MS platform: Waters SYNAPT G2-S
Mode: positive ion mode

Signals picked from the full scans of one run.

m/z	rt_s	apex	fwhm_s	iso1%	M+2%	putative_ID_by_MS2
265.1115	481	1.2e4	16	19	7	Thiamine, C12H17N4OS [M]+
185.9596	481	3.3e3	45	-	-
348.9295	481	2.9e3	48	-	-
174.1124	481	2.7e3	20	-	-
495.9240	481	1.9e3	33	-	-
219.0259	481	1.8e3	25	-	-
146.0446	481	1.5e3	16	-	-
212.1037	481	1.5e3	21	-	-
204.1230	484	3.2e5	17	9	1
145.0497	484	3.2e4	17	-	-
160.0971	484	5.9e3	20	-	-
233.0633	484	3.2e3	33	-	-
332.9556	484	1.7e3	43	-	-
240.2322	484	1.4e3	53	-	-
136.0757	489	1.7e4	15	10	-
119.0494	489	1.1e4	15	9	-
123.0442	489	8.4e3	15	8	-
165.0546	489	7.7e3	15	10	-	C9H9O3+
147.0441	489	7.1e3	15	-	-
182.0810	489	4.6e3	15	-	-
281.0502	489	2.4e3	36	-	-
118.0654	489	1.5e3	15	-	-
836.2263	489	1.5e3	25	-	-
126.0222	492	5.8e4	23	3	5
108.0115	492	1.1e4	23	-	-
414.0006	492	7.2e3	23	12	16
773.0738	492	6.9e3	20	22	33
288.9847	492	4.7e3	20	-	-
163.9691	492	4.0e3	33	-	-
251.0368	492	3.7e3	17	-	-
539.0187	492	3.4e3	20	-	-
811.0284	492	3.3e3	23	18	32
163.9779	492	3.2e3	23	-	-
188.1281	492	3.2e3	17	-	-
401.2494	492	3.1e3	17	-	-
501.0647	492	3.1e3	17	-	-
789.0465	492	3.1e3	20	-	-
376.0500	492	2.8e3	17	-	-
148.0040	492	2.8e3	23	-	-
273.0056	492	2.5e3	20	-	-
523.0420	492	2.3e3	23	-	-
398.0198	492	2.3e3	23	-	-
124.0245	492	2.3e3	76	-	-
169.1338	492	2.2e3	43	-	-
189.0180	492	1.8e3	25	-	-
273.0186	492	1.7e3	23	-	-
626.0779	492	1.5e3	17	-	-
169.9858	492	1.5e3	52	-	-
758.2186	496	1.2e4	84	73	58
832.2376	496	9.1e3	63	74	74
205.0683	496	6.5e3	25	-	-
241.1545	496	3.2e3	48	-	-
310.9653	496	1.9e3	28	-	-
523.0481	496	1.8e3	36	-	-
148.0968	496	1.7e3	25	-	-
311.1597	501	2.4e4	16	-	-
685.2003	501	5.5e3	89	-	-
123.0555	501	5.2e3	13	-	-
168.0439	501	4.8e3	16	-	-
344.0315	501	3.0e3	16	-	-
202.0689	501	2.5e3	16	-	-
186.0763	501	2.2e3	16	-	-
328.0545	501	1.9e3	16	-	-
141.0662	501	1.8e3	33	-	-
355.0691	501	1.8e3	89	-	-
203.0525	504	2.2e4	21	-	-
157.0611	504	4.1e3	16	-	-
111.0554	504	3.2e3	16	-	-
130.0865	504	2.5e3	20	-	-
687.1987	504	1.9e3	40	48	-
248.1492	509	2.3e5	16	11	2
189.0759	509	9.7e3	16	9	-
110.0715	509	7.9e3	13	-	-
130.0501	509	3.5e3	16	-	-
156.0771	509	3.4e3	16	-	-
103.0393	509	2.0e3	16	-	-
144.0655	509	1.5e3	16	-	-
348.1693	512	2.0e3	16	-	-
684.1999	517	8.1e3	89	-	-
116.0707	517	6.6e3	15	-	-
162.1122	517	2.2e3	20	-	-
399.0891	517	2.0e3	20	-	-
204.1340	520	2.4e4	16	10	-
219.0259	520	5.1e3	15	-	-
762.2158	520	1.7e3	84	-	-
706.1305	524	2.7e3	40	-	-
268.0511	529	9.4e4	17	-	-
184.0903	529	1.5e4	20	9	5
176.1282	529	1.2e4	17	9	-
180.9832	529	8.5e3	17	-	-
283.0619	529	5.2e3	17	-	-
457.1652	529	4.6e3	13	-	-
208.9776	529	3.7e3	13	-	-
245.1063	529	3.5e3	17	-	-
495.1215	529	3.2e3	13	-	-
228.0793	529	2.0e3	21	-	-
176.8753	532	2.7e5	25	1	19
186.1058	532	7.9e4	17	8	5	C8H16N3S+
230.0956	532	4.7e4	17	11	4	C9H16N3O2S+
164.9881	532	1.5e4	17	-	-
127.0325	532	1.4e4	17	8	-
306.0070	532	1.3e4	17	-	-
270.0484	532	9.5e3	17	-	-
224.0615	532	5.2e3	17	-	-
240.8995	532	5.0e3	17	-	-
284.8895	532	5.0e3	17	-	-
246.9336	532	4.6e3	17	-	-
160.9013	532	3.7e3	48	-	-
412.7625	532	3.5e3	25	-	-
180.8716	532	3.3e3	25	-	-
705.1292	532	3.2e3	40	-	-
550.6744	532	3.1e3	25	-	-
468.7292	532	2.9e3	21	-	-
136.9404	532	2.7e3	21	-	-
308.0050	532	2.5e3	17	-	-
256.8945	532	2.2e3	17	-	-
414.7611	532	2.1e3	21	-	-
330.8179	532	1.7e3	25	-	-
646.5750	532	1.6e3	25	-	-
790.5234	532	1.6e3	21	29	76
456.6948	532	1.6e3	25	-	-
470.7268	532	1.5e3	21	-	-
688.5867	532	1.4e3	21	-	-
452.6978	537	1.4e4	25	6	50
314.7866	537	1.2e4	28	-	-
370.7523	537	9.9e3	25	-	-
590.6093	537	7.3e3	25	43	69
297.1439	537	5.4e3	17	-	-
508.6636	537	5.3e3	25	-	-
245.1605	537	4.3e3	20	13	-
372.7513	537	4.2e3	25	-	-
316.7850	537	4.1e3	28	-	-
690.5686	537	3.8e3	25	35	63
510.6613	537	3.7e3	25	-	-
552.6545	537	3.7e3	25	24	56
652.6102	537	3.1e3	25	-	-
752.5667	537	3.0e3	25	36	45
728.5236	537	2.4e3	25	-	-
730.5231	537	2.0e3	20	-	-
654.6079	537	1.9e3	28	-	-
572.6307	537	1.9e3	25	-	-
550.6337	537	1.9e3	25	-	-
522.6524	537	1.8e3	25	-	-
606.6397	537	1.7e3	25	-	-
521.6534	537	1.7e3	25	-	-
551.6327	537	1.4e3	20	-	-
779.1482	540	7.8e3	37	74	70
436.7242	540	1.5e3	40	-	-
160.0970	545	1.8e4	24	7	-
233.0785	545	2.1e3	44	-	-
707.1279	545	2.0e3	40	-	-
100.0759	545	1.9e3	28	-	-
143.0817	549	6.6e4	20	7	-
417.2438	552	6.9e3	15	23	-
118.0864	552	5.0e3	33	8	-
275.1601	552	4.3e3	15	-	-
194.1175	552	2.0e3	32	-	-
101.0709	552	1.5e3	24	-	-
192.1233	557	4.1e3	20	-	-
155.0816	557	3.6e3	13	-	-
241.1546	557	3.3e3	40	20	-
186.1120	560	1.0e4	17	-	-
129.0660	565	1.9e4	17	-	-
240.2324	565	3.0e3	21	18	-
169.1337	565	2.7e3	33	-	-
195.9778	565	2.7e3	17	-	-
132.1021	565	2.6e3	17	-	-
189.1597	565	2.3e3	25	-	-
194.1539	565	2.2e3	17	-	-
130.0864	565	1.6e3	25	-	-
268.2627	565	1.4e3	23	-	-
469.0954	569	8.3e4	12	19	10
154.1340	569	1.3e4	13	-	-
137.0458	569	1.1e4	25	8	-
124.0870	569	2.6e3	17	-	-
351.0681	569	2.2e3	12	-	-
213.1232	569	2.0e3	17	-	-
149.0243	569	1.5e3	17	-	-
162.2217	574	2.1e3	20	-	-
611.1851	574	1.6e3	98	-	-
162.1128	577	3.1e6	25	7	1	C7H16NO3+
103.0392	577	2.0e5	25	4	1
102.0915	577	5.1e4	25	6	-
162.4189	577	4.2e3	20	-	-
162.4076	577	3.2e3	20	-	-
162.4308	577	2.8e3	28	-	-
162.4724	577	2.2e3	15	-	-
367.1492	577	1.6e3	15	-	-
162.1461	580	2.8e3	15	-	-
170.0326	580	2.1e3	16	-	-
162.3902	580	1.9e3	15	-	-
162.3193	580	1.9e3	15	-	-
162.3722	580	1.5e3	28	-	-
132.0769	589	6.7e4	16	5	-
144.1022	589	2.6e3	21	-	-
190.1439	593	3.7e3	16	-	-
316.1744	593	2.9e3	28	26	-
836.2350	593	2.7e3	65	37	-
318.1901	593	2.4e3	16	-	-
118.0864	597	7.4e3	20	-	-
